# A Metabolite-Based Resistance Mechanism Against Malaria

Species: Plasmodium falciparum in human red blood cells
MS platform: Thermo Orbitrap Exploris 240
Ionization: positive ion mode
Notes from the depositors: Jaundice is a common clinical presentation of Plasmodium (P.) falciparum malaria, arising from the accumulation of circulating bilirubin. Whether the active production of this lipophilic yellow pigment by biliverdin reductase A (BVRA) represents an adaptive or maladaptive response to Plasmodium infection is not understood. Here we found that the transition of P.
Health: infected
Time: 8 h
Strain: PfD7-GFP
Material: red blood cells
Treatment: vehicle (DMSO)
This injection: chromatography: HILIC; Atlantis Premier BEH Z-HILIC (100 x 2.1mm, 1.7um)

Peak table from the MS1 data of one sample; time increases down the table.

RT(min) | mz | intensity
12.43 | 757.151 | 7.3e4
12.45 | 621.855 | 1.2e5
12.46 | 844.440 | 8.9e4
12.49 | 190.979 | 6.8e4
12.52 | 494.811 | 1.5e5
12.52 | 303.883 | 1.2e5
12.54 | 194.117 | 3.3e5
12.56 | 757.551 | 8.0e4
12.56 | 757.502 | 6.1e4
12.57 | 240.180 | 1.5e5
12.59 | 274.103 | 1.3e5
12.59 | 757.352 | 9.6e4
12.59 | 226.012 | 5.9e4
12.62 | 799.315 | 6.7e4
12.65 | 167.012 | 3.9e5
12.65 | 725.400 | 1.0e5
12.65 | 360.224 | 9.6e4
12.66 | 117.138 | 8.5e4
12.66 | 799.264 | 6.7e4
12.68 | 186.981 | 3.1e5
12.68 | 298.101 | 7.9e4
12.70 | 194.117 | 3.2e5
12.70 | 725.902 | 8.9e4
12.71 | 191.066 | 1.4e5
12.77 | 213.090 | 1.5e5
12.77 | 894.113 | 6.2e4
12.79 | 188.175 | 5.1e5
12.80 | 243.157 | 1.1e5
12.80 | 263.087 | 6.2e4
12.82 | 843.667 | 6.1e4
12.83 | 797.212 | 2.0e5
12.83 | 891.059 | 1.5e5
12.83 | 891.118 | 9.0e4
12.83 | 484.282 | 7.1e4
12.85 | 146.165 | 3.3e5
12.85 | 797.159 | 2.9e5
12.85 | 757.401 | 1.0e5
12.85 | 757.151 | 9.7e4
12.85 | 103.123 | 7.6e4
12.85 | 757.451 | 7.4e4
12.87 | 840.388 | 7.6e4
12.90 | 219.134 | 8.6e4
12.90 | 896.763 | 6.0e4
12.93 | 798.211 | 6.9e4
12.94 | 796.842 | 1.2e5
12.94 | 273.138 | 7.1e4
12.96 | 314.091 | 1.8e5
12.96 | 375.321 | 1.6e5
12.96 | 298.096 | 1.6e5
12.96 | 236.957 | 1.5e5
12.97 | 614.681 | 2.6e5
12.99 | 495.101 | 1.6e5
13.00 | 142.026 | 3.9e5
13.00 | 841.111 | 2.2e5
13.00 | 461.271 | 2.0e5
13.00 | 293.907 | 1.1e5
13.00 | 344.065 | 1.1e5
13.00 | 260.053 | 1.0e5
13.00 | 798.262 | 9.1e4
13.02 | 70.065 | 2.1e5
13.02 | 796.789 | 7.9e4
13.02 | 796.369 | 6.6e4
13.02 | 148.060 | 6.4e4
13.04 | 896.646 | 2.0e5
13.04 | 797.317 | 1.7e5
13.04 | 757.050 | 1.4e5
13.04 | 647.230 | 8.3e4
13.04 | 393.339 | 7.2e4
13.04 | 238.952 | 5.8e4
13.05 | 841.612 | 2.5e5
13.05 | 721.334 | 1.3e5
13.05 | 799.474 | 1.2e5
13.05 | 846.722 | 1.1e5
13.05 | 843.835 | 7.9e4
13.05 | 469.189 | 7.9e4
13.05 | 757.651 | 7.8e4
13.07 | 447.207 | 2.1e5
13.07 | 757.401 | 2.1e5
13.07 | 896.349 | 1.6e5
13.07 | 799.158 | 1.4e5
13.07 | 889.763 | 1.0e5
13.07 | 857.468 | 9.8e4
13.07 | 329.015 | 9.0e4
13.07 | 797.580 | 5.9e4
13.08 | 116.070 | 4.9e5
13.08 | 797.106 | 4.6e5
13.08 | 158.092 | 4.4e5
13.08 | 180.135 | 4.0e5
13.08 | 797.264 | 3.1e5
13.08 | 614.346 | 3.0e5
13.08 | 841.556 | 2.8e5
13.08 | 796.842 | 2.7e5
13.08 | 796.894 | 2.6e5
13.08 | 157.108 | 2.4e5
13.08 | 890.470 | 1.5e5
13.08 | 846.887 | 1.2e5
13.08 | 796.157 | 1.2e5
13.08 | 114.055 | 1.2e5
13.08 | 846.666 | 1.2e5
13.08 | 182.136 | 1.2e5
13.08 | 567.165 | 1.1e5
13.08 | 896.467 | 1.0e5
13.08 | 852.139 | 1.0e5
13.08 | 251.185 | 9.9e4
13.08 | 523.165 | 9.9e4
13.08 | 893.294 | 9.7e4
13.08 | 426.992 | 7.6e4
13.08 | 98.060 | 6.6e4
13.08 | 371.212 | 6.2e4
13.08 | 838.165 | 5.9e4
13.08 | 850.332 | 5.9e4
13.08 | 794.682 | 5.8e4
13.10 | 70.065 | 5.2e5
13.10 | 130.097 | 5.1e5
13.10 | 890.823 | 4.6e5
13.10 | 197.101 | 3.6e5
13.10 | 757.301 | 2.8e5
13.10 | 112.087 | 2.0e5
13.10 | 757.251 | 1.8e5
13.10 | 797.369 | 1.7e5
13.10 | 890.410 | 1.6e5
13.10 | 846.776 | 1.4e5
13.10 | 355.250 | 1.2e5
13.10 | 841.000 | 1.2e5
13.10 | 757.451 | 1.2e5
13.10 | 721.287 | 1.0e5
13.10 | 857.367 | 1.0e5
13.10 | 779.699 | 9.4e4
13.10 | 524.968 | 8.1e4
13.10 | 850.110 | 7.7e4
13.10 | 545.183 | 7.7e4
13.10 | 846.610 | 7.0e4
13.10 | 893.235 | 6.9e4
13.10 | 840.553 | 6.8e4
13.10 | 759.700 | 6.4e4
13.10 | 721.383 | 6.3e4
13.10 | 512.415 | 6.2e4
13.10 | 857.769 | 6.2e4
13.10 | 331.011 | 5.8e4
13.11 | 890.588 | 4.2e5
13.11 | 796.947 | 2.7e5
13.11 | 295.077 | 2.7e5
13.11 | 129.113 | 2.5e5
13.11 | 757.199 | 2.0e5
13.11 | 375.223 | 1.2e5
13.11 | 175.108 | 1.1e5
13.11 | 852.305 | 1.1e5
13.11 | 213.074 | 9.8e4
13.11 | 896.585 | 9.3e4
13.11 | 841.723 | 8.4e4
13.11 | 145.108 | 8.3e4
13.11 | 510.158 | 8.2e4
13.11 | 261.130 | 6.7e4
13.11 | 840.445 | 6.5e4
13.13 | 890.882 | 3.5e5
13.13 | 127.098 | 2.9e5
13.13 | 799.264 | 1.4e5
13.13 | 896.528 | 1.3e5
13.13 | 799.316 | 1.1e5
13.13 | 838.831 | 1.0e5
13.13 | 896.409 | 9.6e4
13.13 | 188.115 | 8.6e4
13.13 | 721.432 | 8.1e4
13.13 | 227.114 | 6.2e4
13.13 | 471.103 | 5.9e4
13.13 | 416.213 | 5.8e4
13.14 | 188.175 | 1.1e5
13.14 | 843.610 | 9.6e4
13.14 | 797.528 | 8.6e4
13.14 | 846.997 | 8.1e4
13.14 | 896.292 | 7.9e4
13.20 | 194.117 | 4.0e5
13.20 | 430.861 | 1.3e5
13.22 | 190.957 | 9.2e4
13.22 | 188.957 | 8.5e4
13.22 | 332.884 | 7.3e4
13.24 | 249.071 | 1.7e5
13.24 | 248.087 | 9.3e4
13.24 | 373.911 | 7.4e4
13.25 | 308.064 | 1.6e5
13.25 | 430.229 | 1.2e5
13.25 | 215.618 | 1.1e5
13.25 | 391.884 | 7.3e4
13.27 | 275.934 | 7.1e4
13.27 | 838.721 | 6.9e4
13.28 | 757.502 | 6.7e4
13.31 | 358.029 | 1.2e5
13.34 | 757.151 | 1.5e5
13.36 | 89.097 | 1.6e5
13.36 | 838.888 | 7.7e4
13.37 | 896.763 | 8.6e4
13.37 | 794.841 | 6.8e4
13.37 | 799.474 | 6.4e4
13.39 | 485.198 | 4.4e5
13.39 | 482.153 | 1.1e5
13.39 | 843.611 | 8.9e4
13.39 | 779.517 | 8.7e4
13.39 | 148.110 | 8.5e4
13.39 | 161.128 | 7.0e4
13.39 | 779.609 | 6.8e4
13.39 | 796.262 | 6.7e4
13.39 | 890.352 | 6.4e4
13.39 | 852.473 | 6.3e4
13.39 | 398.986 | 6.2e4
13.39 | 802.261 | 5.8e4
13.40 | 337.051 | 2.2e5
13.40 | 136.106 | 1.5e5
13.40 | 156.076 | 1.4e5
13.40 | 129.102 | 1.2e5
13.40 | 779.426 | 1.0e5
13.40 | 846.887 | 8.8e4
13.40 | 896.586 | 8.7e4
13.40 | 152.129 | 7.6e4
13.40 | 888.114 | 7.3e4
13.40 | 840.275 | 7.0e4
13.42 | 757.251 | 2.0e5
13.42 | 169.094 | 1.4e5
13.42 | 889.822 | 9.8e4
13.42 | 842.167 | 8.4e4
13.42 | 799.157 | 8.1e4
13.42 | 843.777 | 7.7e4
13.42 | 802.158 | 7.1e4
13.42 | 857.568 | 6.7e4
13.42 | 251.629 | 6.6e4
13.42 | 797.632 | 6.5e4
13.42 | 587.148 | 6.2e4
13.42 | 857.267 | 5.8e4
13.42 | 293.218 | 5.8e4
13.44 | 841.500 | 3.1e5
13.44 | 797.317 | 2.0e5
13.44 | 301.009 | 8.7e4
13.44 | 841.724 | 8.4e4
13.44 | 502.250 | 8.1e4
13.44 | 840.332 | 7.7e4
13.44 | 840.943 | 7.5e4
13.44 | 290.145 | 6.9e4
13.44 | 838.997 | 6.4e4
13.45 | 796.842 | 1.7e5
13.45 | 757.101 | 1.4e5
13.45 | 721.143 | 7.0e4
13.47 | 103.123 | 2.7e5
13.47 | 891.177 | 9.5e4
13.47 | 846.609 | 8.0e4
13.47 | 799.528 | 7.7e4
13.48 | 86.096 | 2.5e5
13.48 | 721.287 | 1.0e5
13.48 | 799.369 | 9.1e4
13.50 | 757.602 | 7.3e4
13.51 | 205.118 | 1.8e5
13.51 | 262.139 | 1.1e5
13.51 | 218.984 | 1.0e5
13.54 | 364.065 | 1.0e5
13.56 | 846.775 | 1.0e5
13.56 | 241.031 | 7.7e4
13.57 | 891.235 | 8.7e4
13.59 | 349.208 | 1.3e5
13.59 | 802.314 | 5.8e4
13.61 | 337.171 | 4.9e5
13.61 | 118.086 | 4.7e5
13.61 | 799.264 | 1.1e5
13.62 | 243.026 | 7.3e4
13.64 | 842.387 | 8.7e4
13.64 | 261.037 | 6.4e4
13.65 | 74.097 | 1.5e5
13.65 | 799.103 | 6.9e4
13.67 | 191.102 | 1.5e5
13.68 | 374.301 | 8.2e4
13.68 | 721.383 | 7.1e4
13.68 | 850.391 | 7.0e4
13.70 | 840.665 | 7.6e4
13.70 | 757.001 | 6.1e4
13.70 | 896.291 | 5.8e4
13.71 | 841.723 | 1.6e5
13.71 | 415.229 | 8.8e4
13.71 | 286.993 | 7.5e4
13.71 | 174.160 | 7.2e4
13.71 | 373.014 | 6.3e4
13.73 | 890.941 | 5.0e5
13.73 | 757.351 | 2.7e5
13.73 | 757.201 | 2.2e5
13.73 | 892.940 | 9.3e4
13.73 | 887.291 | 8.2e4
13.73 | 799.158 | 8.2e4
13.73 | 892.233 | 7.3e4
13.73 | 839.609 | 6.4e4
13.73 | 889.703 | 6.3e4
13.73 | 894.528 | 6.3e4
13.73 | 857.467 | 6.1e4
13.74 | 757.452 | 1.8e5
13.74 | 890.410 | 1.4e5
13.74 | 893.294 | 9.1e4
13.74 | 842.168 | 8.7e4
13.74 | 129.138 | 8.6e4
13.74 | 385.145 | 6.6e4
13.74 | 217.104 | 6.6e4
13.74 | 177.061 | 6.2e4
13.76 | 203.223 | 3.4e5
13.76 | 796.843 | 2.0e5
13.76 | 134.094 | 1.8e5
13.76 | 757.050 | 1.4e5
13.76 | 218.186 | 1.4e5
13.76 | 799.211 | 1.2e5
13.76 | 265.187 | 1.2e5
13.76 | 138.114 | 1.2e5
13.76 | 483.122 | 9.5e4
13.76 | 721.239 | 8.5e4
13.76 | 316.163 | 7.8e4
13.76 | 797.580 | 7.3e4
13.76 | 441.065 | 6.4e4
13.76 | 155.079 | 6.3e4
13.77 | 893.235 | 1.4e5
13.77 | 321.106 | 1.4e5
13.77 | 235.022 | 1.1e5
13.77 | 757.601 | 1.0e5
13.77 | 245.233 | 1.0e5
13.77 | 759.400 | 8.7e4
13.77 | 894.053 | 8.6e4
13.77 | 275.038 | 6.7e4
13.77 | 842.556 | 6.7e4
13.77 | 846.663 | 6.5e4
13.77 | 232.014 | 6.0e4
13.77 | 217.049 | 6.0e4
13.79 | 757.151 | 2.3e5
13.79 | 74.095 | 2.2e5
13.79 | 133.101 | 1.5e5
13.82 | 796.317 | 7.9e4
13.82 | 852.305 | 6.3e4
13.87 | 844.607 | 9.8e4
13.90 | 347.167 | 1.1e5
13.91 | 796.685 | 5.9e4
13.93 | 303.883 | 1.5e5
13.93 | 158.961 | 8.5e4
13.94 | 891.998 | 9.2e4
13.94 | 893.175 | 8.7e4
13.94 | 892.058 | 8.0e4
13.94 | 798.158 | 7.9e4
13.94 | 843.330 | 6.8e4
13.96 | 335.192 | 2.0e5
13.96 | 841.943 | 7.8e4
13.96 | 838.107 | 7.4e4
13.96 | 800.049 | 6.1e4
13.96 | 893.292 | 6.1e4
13.96 | 799.735 | 6.0e4
13.97 | 796.262 | 1.4e5
13.97 | 894.230 | 8.4e4
13.97 | 796.736 | 8.0e4
13.97 | 891.353 | 7.8e4
13.97 | 798.683 | 6.0e4
13.99 | 858.337 | 1.1e5
13.99 | 795.999 | 8.9e4
13.99 | 842.498 | 8.8e4
13.99 | 838.720 | 7.7e4
13.99 | 799.052 | 7.2e4
13.99 | 760.048 | 6.3e4
13.99 | 841.834 | 6.1e4
13.99 | 794.103 | 5.9e4
14.01 | 309.165 | 8.4e4
14.01 | 721.525 | 7.8e4
14.01 | 542.219 | 6.6e4
14.02 | 324.058 | 1.9e5
14.02 | 798.367 | 1.3e5
14.02 | 857.669 | 1.2e5
14.02 | 794.946 | 1.1e5
14.02 | 888.114 | 1.1e5
14.02 | 796.474 | 7.7e4
14.02 | 469.049 | 7.4e4
14.02 | 723.382 | 6.5e4
14.02 | 374.301 | 6.1e4
14.02 | 839.332 | 6.1e4
14.02 | 891.587 | 6.0e4
14.02 | 842.220 | 5.9e4
14.02 | 892.292 | 5.8e4
14.04 | 843.555 | 2.3e5
14.04 | 837.217 | 9.6e4
14.04 | 888.231 | 9.6e4
14.04 | 887.997 | 6.9e4
14.04 | 793.365 | 6.0e4
14.04 | 890.291 | 5.8e4
14.05 | 888.291 | 8.4e4
14.07 | 838.887 | 1.8e5
14.07 | 893.935 | 1.4e5
14.07 | 894.054 | 1.0e5
14.07 | 857.568 | 1.0e5
14.07 | 894.407 | 8.6e4
14.07 | 858.393 | 8.1e4
14.07 | 139.988 | 8.1e4
14.07 | 759.151 | 7.2e4
14.07 | 797.841 | 6.9e4
14.07 | 798.263 | 6.6e4
14.07 | 893.470 | 6.3e4
14.08 | 842.054 | 1.4e5
14.08 | 891.704 | 8.8e4
14.08 | 206.055 | 8.4e4
14.08 | 889.527 | 7.1e4
14.08 | 802.576 | 6.0e4
14.10 | 796.789 | 2.7e5
14.10 | 839.109 | 1.2e5
14.10 | 842.111 | 1.1e5
14.10 | 893.877 | 1.0e5
14.10 | 842.554 | 9.5e4
